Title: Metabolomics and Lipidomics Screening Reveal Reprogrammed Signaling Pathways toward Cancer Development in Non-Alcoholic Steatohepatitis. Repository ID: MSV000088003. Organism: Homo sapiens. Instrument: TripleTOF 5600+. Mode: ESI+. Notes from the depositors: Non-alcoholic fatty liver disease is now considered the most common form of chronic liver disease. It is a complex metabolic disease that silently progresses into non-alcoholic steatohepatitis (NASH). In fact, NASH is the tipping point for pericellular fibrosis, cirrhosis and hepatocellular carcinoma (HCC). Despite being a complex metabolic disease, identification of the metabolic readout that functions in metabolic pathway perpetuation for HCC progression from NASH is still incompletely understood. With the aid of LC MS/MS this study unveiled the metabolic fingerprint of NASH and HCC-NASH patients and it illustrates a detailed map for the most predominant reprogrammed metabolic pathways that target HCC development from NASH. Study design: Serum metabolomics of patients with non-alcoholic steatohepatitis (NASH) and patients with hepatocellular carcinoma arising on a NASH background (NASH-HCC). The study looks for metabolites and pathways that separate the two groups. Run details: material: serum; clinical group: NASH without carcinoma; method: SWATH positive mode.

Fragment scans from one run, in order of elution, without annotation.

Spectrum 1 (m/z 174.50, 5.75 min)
120.080 100
103.055 27
121.084 22
166.087 12
77.039 8
91.055 6
93.071 6
79.055 5
104.059 5
131.050 5
70.066 3

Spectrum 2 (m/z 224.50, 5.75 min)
152.071 100
110.060 24
153.073 15
205.160 12
146.060 10
192.065 10
210.051 10
149.025 9
217.105 9
120.080 7
211.108 7
209.096 7
136.076 6
166.086 6

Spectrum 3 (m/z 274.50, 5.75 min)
149.022 100
232.026 41
152.069 33
150.077 25
150.026 14
120.080 14
140.014 12
254.011 11
166.085 10
196.035 9
205.086 8
234.025 7
153.071 6
110.056 6

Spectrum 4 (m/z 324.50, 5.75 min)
166.087 100
120.081 74
152.071 66
302.210 51
310.131 28
180.090 26
307.940 22
130.086 18
303.214 13
311.127 12
167.089 11
140.017 11
147.113 11
301.147 9

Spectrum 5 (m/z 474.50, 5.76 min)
341.019 100
445.117 91
221.082 73
429.085 69
207.030 65
166.085 57
73.046 45
147.065 44
369.118 41
446.119 39
447.122 38
291.963 34
281.046 34
102.054 34

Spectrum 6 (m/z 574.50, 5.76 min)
166.087 100
307.939 74
291.963 23
558.237 23
397.108 19
309.937 16
552.213 16
552.944 13
324.190 12
554.969 12
167.087 11
241.997 10
226.025 10
120.081 10

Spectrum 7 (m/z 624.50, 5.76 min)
610.184 100
307.938 67
355.070 67
611.189 53
612.200 42
291.966 35
356.068 16
613.186 14
309.941 14
221.087 13
275.992 13
357.065 13
614.176 11
602.926 10

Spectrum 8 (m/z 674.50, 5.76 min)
307.939 100
291.964 58
275.991 34
429.093 26
430.093 24
341.020 23
419.084 23
309.934 22
204.044 20
397.114 19
308.949 19
435.057 19
420.090 18
166.087 17

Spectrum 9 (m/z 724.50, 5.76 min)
307.938 100
291.965 25
309.934 18
716.317 15
308.942 14
718.835 14
560.946 11
641.017 8
275.992 7
311.936 7
557.983 7
226.022 7
719.338 7
716.035 6

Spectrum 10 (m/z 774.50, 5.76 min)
307.937 100
758.412 51
760.258 45
759.420 42
759.229 41
759.082 39
758.236 31
309.935 28
291.963 26
275.991 26
544.960 22
528.998 14
754.301 12
766.003 11

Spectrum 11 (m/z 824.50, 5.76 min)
307.940 100
813.939 27
309.939 23
291.967 23
822.397 18
821.952 14
308.944 13
815.960 12
419.098 12
808.112 12
811.406 12
805.992 12
241.998 11
809.966 10

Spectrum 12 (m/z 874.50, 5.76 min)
307.943 100
869.327 36
291.969 35
870.346 26
309.946 26
865.877 16
308.942 13
863.147 11
740.283 11
853.121 11
404.015 10
863.901 10
857.425 10
528.989 9

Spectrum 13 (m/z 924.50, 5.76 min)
740.281 100
869.326 64
870.332 56
741.275 41
307.939 25
852.316 21
909.311 18
611.244 17
742.275 14
871.342 13
677.239 11
910.314 11
853.314 10
908.324 10

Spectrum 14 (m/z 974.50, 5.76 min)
966.346 100
967.345 63
944.361 36
968.350 18
945.351 17
307.942 9
946.367 6
969.339 5
963.324 4
740.290 4

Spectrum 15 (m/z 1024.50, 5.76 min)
307.936 100
1004.304 90
1005.292 32
1011.319 28
1021.242 25
1010.327 24
309.936 22
1007.844 22
1020.251 14
1020.328 14
1009.804 13
308.942 13
291.962 13
1006.269 13

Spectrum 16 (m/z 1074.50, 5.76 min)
307.941 100
309.941 30
1066.948 19
1069.927 15
291.966 13
308.945 12
1064.280 11
813.971 10
944.342 9
1067.003 9
1061.298 9
829.915 9
988.360 9
1052.990 8

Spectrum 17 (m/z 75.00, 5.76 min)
56.051 100
59.050 80
55.055 27
61.038 15
53.002 14
72.080 13
60.049 11
69.043 8
72.045 7
57.033 6
57.054 5
55.019 5
52.031 5
58.063 4

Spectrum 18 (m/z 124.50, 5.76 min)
100.076 100
120.082 74
103.054 62
77.039 60
56.050 32
91.056 30
118.085 21
51.023 19
58.066 17
59.050 17
65.039 17
55.055 14
93.069 13
101.078 12

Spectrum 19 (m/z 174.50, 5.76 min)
120.081 100
103.055 26
121.084 21
166.088 12
77.039 8
93.071 6
91.055 6
79.055 6
104.058 4
131.051 4
70.066 3

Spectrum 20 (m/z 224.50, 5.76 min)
152.070 100
110.059 30
153.072 13
146.059 9
217.104 9
149.022 8
205.159 7
120.080 6
111.061 5
118.064 5
166.083 5
93.034 5
192.067 5
195.121 4

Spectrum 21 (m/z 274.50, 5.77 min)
149.025 100
232.030 61
152.071 43
150.078 19
120.081 11
254.010 11
166.087 9
233.032 9
205.088 9
234.026 8
140.017 8
150.028 7
153.073 7
110.061 7

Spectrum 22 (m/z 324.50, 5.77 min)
166.087 100
120.082 64
152.071 51
302.210 47
180.088 31
310.130 22
167.091 19
307.940 15
311.133 11
303.216 11
292.121 10
121.085 9
140.017 8
321.142 8

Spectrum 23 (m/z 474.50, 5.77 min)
445.121 100
341.017 97
429.088 88
446.123 72
221.084 64
369.120 59
166.083 55
147.065 43
295.101 40
291.967 37
207.031 36
459.166 36
447.119 33
464.158 30

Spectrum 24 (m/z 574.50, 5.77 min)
166.087 100
307.939 93
291.969 35
397.112 31
281.055 21
309.941 20
373.099 19
558.224 18
226.026 16
568.150 16
120.082 14
534.229 14
565.393 13
564.368 12

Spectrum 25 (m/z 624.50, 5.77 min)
610.182 100
611.186 75
355.071 66
307.938 58
612.182 42
291.964 38
613.190 26
221.082 24
357.069 20
356.075 19
275.993 13
281.051 13
309.932 12
400.997 10

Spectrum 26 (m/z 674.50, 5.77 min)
307.938 100
291.963 54
663.289 45
309.937 26
341.014 18
429.089 17
430.087 15
666.085 15
355.067 13
342.015 13
275.990 13
669.290 13
308.939 12
539.019 11

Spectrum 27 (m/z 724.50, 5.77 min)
307.938 100
716.303 24
291.966 23
309.936 22
708.880 20
717.307 16
308.942 15
275.987 13
716.026 11
707.336 11
708.065 10
226.027 9
718.291 9
528.983 8

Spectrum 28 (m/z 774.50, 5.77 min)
307.942 100
758.426 54
291.969 38
758.225 34
759.235 31
760.215 17
309.940 15
759.417 15
761.192 14
308.943 14
768.331 12
292.974 11
242.002 10
760.415 10

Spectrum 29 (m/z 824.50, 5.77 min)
307.944 100
291.971 32
815.934 24
813.970 24
801.109 23
309.934 18
802.293 18
419.093 17
817.936 14
816.910 14
814.942 13
308.947 13
819.370 11
813.362 10

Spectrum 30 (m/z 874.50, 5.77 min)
307.940 100
869.334 43
309.942 29
863.888 27
291.972 24
870.353 19
740.288 17
308.945 16
858.062 16
857.950 13
813.932 13
786.415 13
293.969 9
853.575 9

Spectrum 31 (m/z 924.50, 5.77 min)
740.284 100
869.333 82
741.276 57
870.331 40
307.939 32
611.243 30
852.309 30
909.311 13
497.202 12
853.302 12
871.334 11
677.246 10
742.276 10
910.323 9

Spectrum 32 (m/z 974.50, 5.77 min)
966.343 100
944.358 60
967.345 48
945.359 29
968.346 16
740.280 10
869.332 10
946.366 9
307.938 8
969.337 4
741.291 4
961.367 4
927.319 4
870.335 3

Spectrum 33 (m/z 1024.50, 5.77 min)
307.937 100
1004.305 96
1005.320 42
1010.305 30
1021.275 25
1007.321 23
309.937 23
1020.308 20
1006.319 18
1022.276 14
1002.296 13
308.944 12
944.354 11
1011.325 11

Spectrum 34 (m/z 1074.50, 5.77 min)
307.943 100
1064.226 28
813.956 23
1068.959 22
797.986 17
1052.616 16
309.945 15
1072.257 14
1070.981 14
1066.970 13
1065.811 12
1054.954 12
291.972 11
1071.420 11

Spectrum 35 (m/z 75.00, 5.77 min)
56.050 100
59.050 83
61.036 21
55.054 14
72.080 13
57.069 11
60.048 9
72.046 9
55.019 8
69.046 7
70.069 7
53.003 6
57.035 5
65.039 3

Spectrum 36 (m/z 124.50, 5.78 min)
120.080 100
100.075 100
103.053 75
77.037 69
56.049 42
118.085 35
91.053 33
59.049 23
51.022 19
121.085 18
65.038 15
58.064 15
101.076 14
82.064 14

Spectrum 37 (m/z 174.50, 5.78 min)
120.079 100
103.054 28
121.082 26
166.085 16
77.039 9
131.049 7
91.055 7
79.054 6
93.069 6
70.065 6
104.058 6
149.059 5
118.065 5
167.088 4

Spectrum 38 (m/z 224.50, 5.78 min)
152.070 100
110.060 28
217.103 14
205.159 12
153.072 12
149.022 8
192.065 8
210.046 7
195.120 7
146.059 6
120.079 6
159.068 5
211.107 5
166.085 5

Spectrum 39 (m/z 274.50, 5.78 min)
149.024 100
232.029 48
152.071 33
150.078 20
254.012 11
196.036 10
150.029 10
205.085 8
233.030 8
120.082 8
140.016 8
110.058 8
234.027 8
166.088 6

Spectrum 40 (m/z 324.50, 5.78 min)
166.087 100
152.070 74
120.081 58
302.208 54
180.087 43
307.941 31
310.130 29
197.926 15
196.036 14
140.017 13
292.119 12
275.995 11
130.087 11
167.090 11

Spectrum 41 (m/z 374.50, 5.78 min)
166.087 100
355.072 90
182.082 90
120.082 49
371.101 42
266.997 39
366.060 36
149.024 35
356.068 30
372.093 22
357.066 20
307.940 19
210.051 18
226.026 18

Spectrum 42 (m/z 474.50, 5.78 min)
445.119 100
446.115 66
429.086 59
341.016 57
447.122 36
221.082 32
307.940 26
472.683 26
430.087 24
369.120 24
166.087 23
295.105 22
291.963 21
459.175 19

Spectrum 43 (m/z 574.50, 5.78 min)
166.086 100
307.939 98
291.970 31
558.229 23
309.940 20
397.113 19
559.225 17
565.312 15
551.357 14
557.115 14
400.117 12
120.079 12
275.992 12
226.028 12

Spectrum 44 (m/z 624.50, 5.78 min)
610.184 100
611.178 88
612.183 86
307.937 74
355.071 69
291.965 47
613.178 27
356.070 27
275.992 22
221.087 21
309.937 19
579.129 17
357.065 15
281.055 15

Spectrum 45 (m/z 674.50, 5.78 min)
307.939 100
291.964 58
429.088 32
430.087 21
663.284 20
309.937 20
275.992 18
443.026 17
341.018 16
221.081 11
355.071 11
166.085 10
435.068 10
427.052 10

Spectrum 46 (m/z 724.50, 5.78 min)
307.943 100
291.967 42
309.942 24
544.975 13
275.992 12
707.327 11
308.944 11
269.982 10
528.999 9
713.284 8
226.031 8
701.241 8
716.323 7
242.001 6

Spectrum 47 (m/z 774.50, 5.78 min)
307.940 100
758.423 51
291.967 33
759.230 25
758.215 21
544.968 20
759.298 20
760.232 19
309.932 19
529.003 16
226.025 14
761.194 14
759.415 13
656.967 11

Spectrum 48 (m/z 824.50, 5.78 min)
307.934 100
813.945 33
291.962 25
814.948 24
309.938 19
544.960 14
419.093 13
479.024 12
308.945 11
802.370 11
818.281 11
295.098 10
732.001 10
355.070 9

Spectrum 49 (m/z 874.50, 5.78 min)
307.939 100
309.937 30
869.336 30
857.979 15
860.022 14
870.296 14
647.295 12
870.398 11
291.963 10
872.850 10
860.130 10
634.874 10
602.909 10
740.314 9

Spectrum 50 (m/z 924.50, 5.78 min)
740.281 100
869.323 68
870.323 49
741.280 43
307.940 30
852.300 23
909.316 16
611.233 14
853.297 13
851.311 12
723.259 12
497.191 11
742.284 11
871.323 10

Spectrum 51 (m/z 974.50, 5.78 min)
966.347 100
967.347 52
944.355 28
307.942 12
968.351 12
945.368 10
969.352 6
946.383 5
968.299 4
740.284 3

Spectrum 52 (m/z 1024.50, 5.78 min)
307.939 100
1004.297 66
1020.259 31
1005.314 27
309.941 24
1021.272 23
1006.304 21
1010.293 17
291.967 10
308.949 10
1018.107 9
1008.514 9
1004.929 9
1008.281 8

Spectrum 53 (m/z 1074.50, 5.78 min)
307.941 100
1053.031 24
309.940 21
945.358 15
1066.929 14
308.945 14
1067.953 12
1072.958 11
1064.509 11
241.996 10
797.976 9
1067.225 9
1062.998 9
1050.997 9

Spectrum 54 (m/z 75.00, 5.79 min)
56.050 100
59.049 98
55.056 20
61.033 17
53.002 15
72.045 11
72.081 10
60.045 9
57.055 8
69.044 7
70.064 6
65.038 4
54.033 4
53.039 4

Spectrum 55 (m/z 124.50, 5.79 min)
100.075 100
120.080 73
103.054 62
77.038 48
56.049 36
91.054 27
118.085 25
58.065 19
59.049 18
51.022 15
65.038 15
101.078 13
82.065 13
121.085 11

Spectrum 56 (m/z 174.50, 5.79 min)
120.080 100
103.054 24
121.083 22
166.086 15
77.039 8
70.065 6
131.049 5
93.070 5
91.055 4
133.065 4
107.047 4
79.054 4
104.056 3
86.095 3

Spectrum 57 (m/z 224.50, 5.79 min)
152.071 100
110.059 28
153.073 16
217.106 13
205.159 8
195.122 8
149.024 8
120.080 5
146.061 5
211.111 5
192.067 5
159.092 4
210.051 4
220.183 4

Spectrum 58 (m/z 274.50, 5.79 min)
149.025 100
232.029 56
152.072 36
150.079 14
254.010 11
233.031 10
196.034 9
150.028 8
234.026 7
205.087 6
110.061 6
140.017 6
120.082 6
174.053 5

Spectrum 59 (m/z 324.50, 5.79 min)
166.087 100
152.071 73
120.080 51
302.209 39
180.088 36
310.129 19
140.015 19
307.942 17
312.107 16
167.091 15
158.082 14
311.125 13
130.086 10
182.027 9

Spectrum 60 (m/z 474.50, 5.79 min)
445.122 100
429.089 70
341.016 61
446.113 56
369.120 50
447.116 47
307.937 38
472.688 38
221.084 36
291.965 34
459.167 33
430.088 31
295.102 26
435.169 24

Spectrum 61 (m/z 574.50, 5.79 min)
307.939 100
166.086 69
291.965 40
551.211 21
309.937 20
397.108 19
558.227 17
553.221 15
276.002 14
369.124 13
419.098 12
292.970 12
210.054 12
569.150 11

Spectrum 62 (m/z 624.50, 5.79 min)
610.186 100
611.190 56
355.064 52
612.176 45
307.939 42
613.190 24
356.074 17
221.084 17
291.971 15
357.069 11
281.048 11
343.199 9
266.996 9
275.993 7

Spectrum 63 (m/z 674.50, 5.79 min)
307.941 100
291.966 68
663.294 35
429.087 26
309.936 23
443.031 23
430.101 22
341.017 20
664.277 20
308.948 17
355.071 16
431.071 13
275.995 12
665.305 11

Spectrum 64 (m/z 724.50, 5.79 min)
307.942 100
291.967 29
716.320 20
309.946 15
275.984 12
388.051 9
536.997 9
242.001 9
471.040 8
292.973 7
459.013 7
479.033 7
308.943 6
662.883 6

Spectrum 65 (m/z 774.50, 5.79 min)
307.940 100
291.965 39
759.226 37
758.225 35
758.415 35
544.967 23
759.427 20
760.232 20
757.968 15
281.058 13
309.940 13
764.974 12
341.034 11
763.292 10

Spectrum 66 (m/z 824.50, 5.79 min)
307.940 100
821.909 25
309.939 24
419.089 22
291.965 17
784.858 17
563.199 16
797.952 14
815.396 11
809.061 11
813.955 11
799.996 9
241.999 9
816.395 9

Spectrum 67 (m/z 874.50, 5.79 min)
307.936 100
291.960 27
869.314 26
309.936 25
857.959 13
868.892 12
866.728 11
308.940 11
862.326 8
418.051 8
293.962 8
740.267 8
870.076 7
870.354 7

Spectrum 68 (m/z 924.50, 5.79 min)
740.285 100
869.327 74
741.281 50
870.328 37
307.940 31
852.303 23
611.242 17
871.308 12
854.306 11
909.335 11
497.195 11
853.279 11
723.257 9
742.290 9

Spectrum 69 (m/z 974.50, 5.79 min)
966.344 100
967.344 60
944.356 34
968.347 19
945.358 19
307.938 14
946.349 5
740.279 5
869.341 5
927.349 3
954.978 3

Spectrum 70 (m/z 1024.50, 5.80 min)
307.938 100
1004.291 88
1005.276 47
1005.343 32
1010.354 24
1006.304 24
1004.381 23
967.417 18
1011.317 17
309.938 16
1017.868 14
1020.277 11
1020.232 10
1001.008 10

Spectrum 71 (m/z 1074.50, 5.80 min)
307.936 100
1069.324 37
1062.777 35
1053.727 30
1069.100 29
1065.237 27
1066.951 25
309.934 24
1053.888 24
1067.007 21
1050.970 20
308.943 19
1070.882 19
1068.281 16

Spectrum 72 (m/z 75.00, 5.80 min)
56.049 100
59.049 86
55.052 20
53.001 15
69.043 11
72.079 10
65.037 9
61.038 9
72.043 8
70.063 8
53.039 6
58.064 6
60.079 5
60.047 5

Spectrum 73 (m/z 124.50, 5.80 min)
100.075 100
120.081 67
103.053 47
77.037 47
56.049 37
118.087 31
91.053 23
58.065 21
59.048 19
65.038 12
121.085 12
101.078 10
93.065 10
121.032 10

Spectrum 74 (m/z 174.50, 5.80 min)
120.081 100
103.055 24
121.084 15
166.086 11
77.039 8
86.097 6
70.066 6
93.070 5
79.055 5
91.055 5
127.124 5
131.050 4
133.065 4
105.070 4

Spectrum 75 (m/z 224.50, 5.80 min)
152.071 100
110.062 27
153.074 14
217.104 12
205.160 9
149.022 8
195.123 7
146.061 6
209.098 4
120.081 4
159.092 4
219.174 3
192.065 3
159.066 3

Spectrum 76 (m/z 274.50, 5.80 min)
149.023 100
232.027 49
152.071 45
150.077 19
254.012 12
233.031 10
120.080 10
153.074 8
234.024 8
110.060 7
150.027 7
196.035 7
166.084 7
140.017 6

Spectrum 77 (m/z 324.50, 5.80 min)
166.085 100
152.069 90
208.042 71
120.079 71
140.015 69
312.100 65
180.087 63
302.208 57
310.129 32
307.940 27
166.033 24
182.026 23
275.988 21
264.120 18

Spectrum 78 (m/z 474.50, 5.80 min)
341.021 100
445.121 81
429.091 55
446.120 49
369.125 45
221.087 41
430.089 34
459.180 31
291.965 31
281.053 29
147.068 28
207.032 28
342.020 27
447.120 26

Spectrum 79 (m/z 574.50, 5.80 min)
307.937 100
166.086 51
291.967 48
551.235 22
564.388 21
397.112 20
556.331 18
551.606 16
566.203 14
297.106 13
223.087 12
275.987 12
167.092 11
221.084 10

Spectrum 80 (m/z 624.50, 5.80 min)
610.181 100
355.066 54
611.176 48
307.939 47
612.185 34
356.071 23
291.967 19
221.085 19
357.064 10
266.997 10
281.049 10
608.315 8
613.175 7
309.934 7

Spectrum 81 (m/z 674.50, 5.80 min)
307.938 100
291.963 94
429.084 53
663.275 31
355.071 27
341.019 27
275.989 24
308.940 23
309.938 23
430.097 19
427.049 19
544.968 18
658.025 18
293.958 15

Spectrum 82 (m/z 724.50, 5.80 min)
307.940 100
291.966 23
309.942 23
716.297 12
242.000 11
544.971 10
719.095 8
308.944 8
702.256 8
530.040 7
721.221 7
718.860 7
710.338 7
705.294 6

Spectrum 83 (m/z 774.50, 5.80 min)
307.937 100
758.231 39
759.226 39
760.232 35
291.965 29
309.942 21
759.417 20
560.953 18
503.109 18
765.995 16
763.964 16
308.941 15
759.007 12
765.049 12

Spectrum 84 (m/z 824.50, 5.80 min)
307.937 100
813.929 27
291.969 21
819.273 20
308.942 16
560.935 15
309.937 15
800.944 14
570.163 11
435.061 8
822.400 8
814.913 8
803.404 8
802.787 8

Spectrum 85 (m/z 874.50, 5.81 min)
307.941 100
309.941 15
869.310 13
602.928 13
291.966 12
871.911 11
852.312 10
610.911 9
308.950 9
863.099 8
678.851 7
634.860 7
871.358 7
853.599 6

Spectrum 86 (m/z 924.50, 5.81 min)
740.288 100
869.326 74
741.291 39
307.942 33
870.339 31
852.322 17
853.314 16
910.334 15
611.248 15
742.279 12
723.259 12
851.312 10
909.346 10
906.260 10

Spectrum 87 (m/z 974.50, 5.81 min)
966.346 100
967.349 55
944.362 24
968.336 20
945.363 13
307.941 11
969.344 7
946.359 4
869.346 4

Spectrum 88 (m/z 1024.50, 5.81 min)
1004.303 100
307.938 78
1005.306 66
1020.276 18
309.934 17
1010.275 16
1021.897 15
982.291 14
1011.302 13
967.339 13
1020.525 11
1005.463 11
1018.464 10
1022.273 9

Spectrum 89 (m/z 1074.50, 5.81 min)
307.938 100
1055.228 29
309.936 24
1068.955 23
308.944 22
1066.975 19
1053.211 19
1072.201 17
1064.455 17
1056.118 16
242.000 15
1067.939 15
1064.216 13
988.385 12

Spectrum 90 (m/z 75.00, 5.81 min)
56.048 100
59.049 73
55.054 18
61.038 17
69.044 16
53.002 12
72.079 8
51.022 7
60.047 7
70.066 6
54.037 5
57.050 5
60.986 5
73.064 4

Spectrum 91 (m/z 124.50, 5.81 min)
100.075 100
120.080 54
77.038 42
103.053 35
118.085 34
56.049 34
59.048 20
58.065 17
91.054 17
65.038 16
82.065 16
55.053 14
101.078 12
51.022 11
